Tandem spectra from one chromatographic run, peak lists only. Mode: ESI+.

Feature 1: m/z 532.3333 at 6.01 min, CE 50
|mass|rel_int|
|-----|-----|
|70.0651|999|
|228.4207|762|
|61.3643|286|
|95.0217|266|

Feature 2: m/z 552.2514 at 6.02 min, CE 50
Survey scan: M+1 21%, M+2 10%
|mass|rel_int|
|-----|-----|
|70.0650|999|
|247.1112|204|
|266.1518|79|
|104.8459|68|

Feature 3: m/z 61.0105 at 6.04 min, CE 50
|mass|rel_int|
|-----|-----|
|61.0106|999|
|45.9871|69|
|42.0337|19|

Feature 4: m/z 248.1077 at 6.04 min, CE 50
|mass|rel_int|
|-----|-----|
|70.0651|999|
|71.0684|557|

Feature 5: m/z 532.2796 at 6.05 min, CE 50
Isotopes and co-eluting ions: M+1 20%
|mass|rel_int|
|-----|-----|
|70.0652|999|
|210.1974|605|
|71.0122|535|
|228.2785|527|

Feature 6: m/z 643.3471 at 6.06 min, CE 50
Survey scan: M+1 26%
|mass|rel_int|
|-----|-----|
|70.0650|999|
|213.1237|456|
|563.7525|152|
|269.0017|145|

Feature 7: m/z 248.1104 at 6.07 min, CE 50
|mass|rel_int|
|-----|-----|
|70.0650|999|
|71.0683|541|
|248.1135|30|

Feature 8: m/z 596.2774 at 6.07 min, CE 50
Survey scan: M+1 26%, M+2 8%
|mass|rel_int|
|-----|-----|
|70.0648|999|
|545.6973|245|
|260.8401|229|
|73.0462|221|

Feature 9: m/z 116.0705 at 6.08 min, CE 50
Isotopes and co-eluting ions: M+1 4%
|mass|rel_int|
|-----|-----|
|70.0650|999|
|116.0705|196|

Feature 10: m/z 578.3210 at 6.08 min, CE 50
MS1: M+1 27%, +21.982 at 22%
|mass|rel_int|
|-----|-----|
|70.0652|999|
|228.4001|450|
|228.4294|423|
|72.0811|289|
|342.4592|253|
|109.6269|242|
|544.9457|236|
|94.2041|207|

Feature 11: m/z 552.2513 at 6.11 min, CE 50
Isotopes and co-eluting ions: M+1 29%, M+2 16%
|mass|rel_int|
|-----|-----|
|228.4090|999|
|70.0649|800|
|228.4395|185|
|247.1124|119|
|214.9902|80|
|92.8031|76|
|60.7337|74|
|77.1985|74|

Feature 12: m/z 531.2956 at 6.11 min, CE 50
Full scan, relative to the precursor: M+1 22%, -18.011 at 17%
|mass|rel_int|
|-----|-----|
|226.1556|999|
|70.0652|724|
|209.1278|628|
|125.0710|500|
|84.0810|375|

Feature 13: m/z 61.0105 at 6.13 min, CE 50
|mass|rel_int|
|-----|-----|
|61.0106|999|
|45.9871|90|
|42.0338|21|

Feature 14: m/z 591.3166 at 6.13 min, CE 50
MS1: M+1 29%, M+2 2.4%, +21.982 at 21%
|mass|rel_int|
|-----|-----|
|308.1580|999|
|228.4304|329|
|228.3812|198|
|70.0652|197|
|228.4881|83|
|78.6595|69|
|97.6444|66|
|394.2536|64|
|87.5051|60|
|201.3947|59|

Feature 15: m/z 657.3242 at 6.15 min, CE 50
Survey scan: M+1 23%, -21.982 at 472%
|mass|rel_int|
|-----|-----|
|372.1562|999|
|308.1589|968|
|70.0648|721|
|179.9226|341|
|86.0966|309|
|72.0806|309|
|199.0169|303|
|444.0867|283|

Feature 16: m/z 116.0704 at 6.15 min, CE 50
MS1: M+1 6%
|mass|rel_int|
|-----|-----|
|70.0650|999|
|116.0705|221|

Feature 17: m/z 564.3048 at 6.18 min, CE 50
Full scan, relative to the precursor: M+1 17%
|mass|rel_int|
|-----|-----|
|228.4278|999|
|228.3980|611|
|70.0652|547|
|72.0807|539|
|63.3365|310|
|169.5091|300|
|63.7161|300|
|75.2715|299|
|90.1814|291|
|67.3225|260|

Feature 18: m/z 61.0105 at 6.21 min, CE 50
|mass|rel_int|
|-----|-----|
|61.0106|999|
|45.9871|76|
|44.0324|31|

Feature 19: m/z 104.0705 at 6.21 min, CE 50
|mass|rel_int|
|-----|-----|
|61.0106|999|
|56.0494|544|

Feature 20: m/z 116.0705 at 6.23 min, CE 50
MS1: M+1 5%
|mass|rel_int|
|-----|-----|
|70.0650|999|
|116.0705|216|

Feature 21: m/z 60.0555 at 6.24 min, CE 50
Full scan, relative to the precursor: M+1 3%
|mass|rel_int|
|-----|-----|
|60.0555|999|
|43.0290|233|

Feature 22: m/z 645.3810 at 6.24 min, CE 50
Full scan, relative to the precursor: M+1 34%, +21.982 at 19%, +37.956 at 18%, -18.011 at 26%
|mass|rel_int|
|-----|-----|
|228.4238|999|
|70.0651|350|
|86.0966|71|
|87.8544|66|
|597.7963|63|
|88.2916|61|
|78.6583|61|
|94.2107|57|

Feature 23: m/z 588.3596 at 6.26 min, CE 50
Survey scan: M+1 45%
|mass|rel_int|
|-----|-----|
|86.0966|999|
|72.0805|879|
|70.0651|750|
|116.0701|666|
|243.1351|572|

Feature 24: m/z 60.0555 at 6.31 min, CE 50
|mass|rel_int|
|-----|-----|
|60.0555|999|
|43.0290|238|

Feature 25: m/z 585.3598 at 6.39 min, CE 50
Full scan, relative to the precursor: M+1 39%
|mass|rel_int|
|-----|-----|
|70.0652|999|
|209.1295|646|
|226.1552|561|
|86.0964|441|
|72.0806|333|
|118.0868|305|
|86.0701|280|
|502.0847|269|
|455.4546|268|

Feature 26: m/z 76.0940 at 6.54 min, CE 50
|mass|rel_int|
|-----|-----|
|59.0676|999|
|76.0941|859|
|60.0673|140|
|58.0650|52|
|57.0520|23|
|41.0384|22|

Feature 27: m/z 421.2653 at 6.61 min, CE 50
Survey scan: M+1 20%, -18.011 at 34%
|mass|rel_int|
|-----|-----|
|228.4071|999|
|228.4385|364|
|84.4326|200|
|169.3875|189|
|55.6747|188|
|81.2608|164|
|79.7551|163|
|107.9355|160|

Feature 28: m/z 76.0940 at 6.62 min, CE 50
|mass|rel_int|
|-----|-----|
|59.0676|999|
|76.0941|771|
|60.0673|117|
|58.0650|26|

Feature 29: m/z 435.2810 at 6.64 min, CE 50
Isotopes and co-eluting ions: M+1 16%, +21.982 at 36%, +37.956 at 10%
|mass|rel_int|
|-----|-----|
|120.0813|999|
|70.0650|976|
|86.0967|969|
|72.0807|604|
|238.9726|452|
|364.9777|417|

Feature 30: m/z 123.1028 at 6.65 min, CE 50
|mass|rel_int|
|-----|-----|
|76.0941|999|
|59.0676|160|
|123.1034|22|

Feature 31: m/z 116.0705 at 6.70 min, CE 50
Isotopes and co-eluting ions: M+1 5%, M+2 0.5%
|mass|rel_int|
|-----|-----|
|70.0651|999|
|116.0706|207|

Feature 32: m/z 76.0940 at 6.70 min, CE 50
|mass|rel_int|
|-----|-----|
|59.0675|999|
|76.0941|822|
|60.0672|132|
|42.0329|21|

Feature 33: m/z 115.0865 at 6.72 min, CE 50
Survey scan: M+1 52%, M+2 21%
|mass|rel_int|
|-----|-----|
|70.0650|999|
|115.0865|51|

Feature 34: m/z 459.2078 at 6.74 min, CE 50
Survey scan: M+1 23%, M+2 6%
|mass|rel_int|
|-----|-----|
|70.0650|999|
|116.0704|780|
|228.4174|743|
|162.0782|110|
|93.7079|104|

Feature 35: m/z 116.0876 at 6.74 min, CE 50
|mass|rel_int|
|-----|-----|
|70.0650|999|

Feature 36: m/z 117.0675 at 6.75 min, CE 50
|mass|rel_int|
|-----|-----|
|71.0683|999|
|70.0650|280|
|72.0807|35|

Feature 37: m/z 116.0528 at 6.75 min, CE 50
|mass|rel_int|
|-----|-----|
|70.0650|999|

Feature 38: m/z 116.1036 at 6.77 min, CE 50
|mass|rel_int|
|-----|-----|
|70.0651|999|

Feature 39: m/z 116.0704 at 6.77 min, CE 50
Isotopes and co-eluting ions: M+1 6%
|mass|rel_int|
|-----|-----|
|70.0650|999|
|116.0705|236|

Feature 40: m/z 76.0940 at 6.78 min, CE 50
|mass|rel_int|
|-----|-----|
|59.0675|999|
|76.0941|904|
|60.0672|159|
|58.0651|62|
|46.0562|25|

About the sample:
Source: Escherichia coli
MS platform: Thermo Orbitrap Exploris 240
Material: culture supernatant
Strain: clinical isolate
Time: 2 h
Dose: 4x MIC
Project: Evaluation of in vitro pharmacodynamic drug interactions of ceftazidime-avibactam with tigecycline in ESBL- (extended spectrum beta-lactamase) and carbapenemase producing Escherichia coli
